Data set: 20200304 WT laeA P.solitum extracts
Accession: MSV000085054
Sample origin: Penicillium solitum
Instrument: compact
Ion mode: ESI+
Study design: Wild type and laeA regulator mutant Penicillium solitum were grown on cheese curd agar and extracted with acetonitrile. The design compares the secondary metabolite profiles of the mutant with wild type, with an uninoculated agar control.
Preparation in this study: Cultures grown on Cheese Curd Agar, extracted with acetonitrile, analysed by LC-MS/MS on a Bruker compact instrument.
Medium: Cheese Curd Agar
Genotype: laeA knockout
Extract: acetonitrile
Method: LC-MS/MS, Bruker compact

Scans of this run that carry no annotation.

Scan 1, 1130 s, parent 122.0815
strong (>30%): 99.9485 109.9440
medium (5-30%): 100.9470 107.9491 117.9572
weak (<5%): 97.9529 98.9484 99.9895 104.9617 108.9530 110.9426 113.9595 115.9625

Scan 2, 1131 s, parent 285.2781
strong (>30%): 156.8677 172.8621 190.8737 200.8676 208.8828
medium (5-30%): 97.9698 110.0696 128.8733 141.9553 143.8606 146.8847 150.9817 162.8791 170.8656 171.8660 173.8669 176.9854 178.8786 180.8841 188.8774 189.8748 198.8735 199.8667 201.8740 206.8909 218.8847 219.8795 226.8900

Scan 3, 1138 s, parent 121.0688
strong (>30%): 99.9498
medium (5-30%): 97.9517 100.9455 109.9439 115.9698
weak (<5%): 103.0556 107.9515

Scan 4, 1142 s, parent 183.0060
strong (>30%): 97.9690
medium (5-30%): 95.9736 100.9330 113.9636 116.9718 118.9428 126.9671 128.9387
weak (<5%): 96.9720 98.9688 99.9355 115.9800 117.9462 127.9796 131.9749 136.9519

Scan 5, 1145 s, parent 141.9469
strong (>30%): 97.9676 113.9636 118.9424
medium (5-30%): 95.0668 96.0088 96.9879 99.0041 99.9359 100.0736 100.9318 100.9486 102.9439 103.0201 108.0413 108.9505 114.9697 115.9818 116.9704 121.9688 122.9678 123.0561 126.9664 127.9464 128.9367 130.9790 131.9757 136.9584 137.9542

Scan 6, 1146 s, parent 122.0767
strong (>30%): 99.9476 109.9433
medium (5-30%): 97.9542 100.9432 107.9466 116.9711 117.9587
weak (<5%): 105.0418

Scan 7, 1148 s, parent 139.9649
strong (>30%): 97.9686 113.9647
medium (5-30%): 96.0084 96.9399 97.0027 98.9818 99.9505 100.9372 102.9524 103.0174 105.9627 107.9476 109.9459 109.9695 110.9629 116.9721 117.9453 117.9708 118.9420 122.9642 123.9666 124.9588 127.9805 128.9384 128.9605 131.9832 132.9762 137.9491

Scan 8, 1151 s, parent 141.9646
strong (>30%): 97.9696 113.9639 116.9719 118.9425
medium (5-30%): 95.9684 98.9599 98.9777 99.0058 99.9482 104.9816 108.9472 109.9501 111.9685 114.9586 115.9641 116.9466 121.9664 122.0204 122.9609 123.9778 124.9717 128.9344 128.9660 131.9771 136.9531 137.9498
weak (<5%): 130.8991

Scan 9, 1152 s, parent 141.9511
strong (>30%): 97.9694 100.9312 113.9649 118.9449
medium (5-30%): 97.0231 97.9974 98.9573 98.9707 98.9854 98.9952 99.9380 100.9530 104.0076 109.9428 114.9654 116.9726 117.9423 122.9609 125.9523 126.0131 126.9694 128.9383 128.9887 131.9738 132.9613 136.9525 137.9425 137.9628

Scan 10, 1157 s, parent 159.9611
strong (>30%): 97.9691 106.9922 116.9768 128.9502
medium (5-30%): 95.9730 96.9645 99.9370 100.9339 102.9448 103.9553 107.9513 112.9560 113.9651 114.9751 115.9773 117.9360 118.9486 121.0073 124.9675 125.0041 125.9649 126.9702 130.9691 131.9727 135.9454 141.9584 145.9413
weak (<5%): 97.9954

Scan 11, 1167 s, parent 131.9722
strong (>30%): 96.0087 97.0087 98.0034 113.9638
medium (5-30%): 95.9528 99.0108 101.0087 104.0164 105.0164 106.0109 106.9907 107.0244 108.9171 111.9758 115.9650 116.9703 117.9568 118.9075 118.9662 119.9533 120.0217 121.9672 122.9602 124.9635 126.9712 127.9695 130.0698 131.9704

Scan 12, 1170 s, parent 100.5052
strong (>30%): 95.9545 97.9376 98.9845
medium (5-30%): 96.0093

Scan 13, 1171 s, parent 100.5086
strong (>30%): 95.9532 98.9810

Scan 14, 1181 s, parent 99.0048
strong (>30%): 95.9545

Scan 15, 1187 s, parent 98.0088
strong (>30%): 95.9527

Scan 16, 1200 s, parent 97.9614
strong (>30%): 95.9528

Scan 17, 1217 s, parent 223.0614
strong (>30%): 97.9679
medium (5-30%): 98.9651 99.9383 100.9327 113.9639 116.9699 126.9717 127.9780 141.9578 191.0049 209.0079
weak (<5%): 95.9718 96.9367 98.9012 99.9689 105.0748 108.0488 109.9888 117.9751 118.9421 123.0421 137.0129 137.9632 162.9743 170.9117 180.8738 188.9887 191.9148
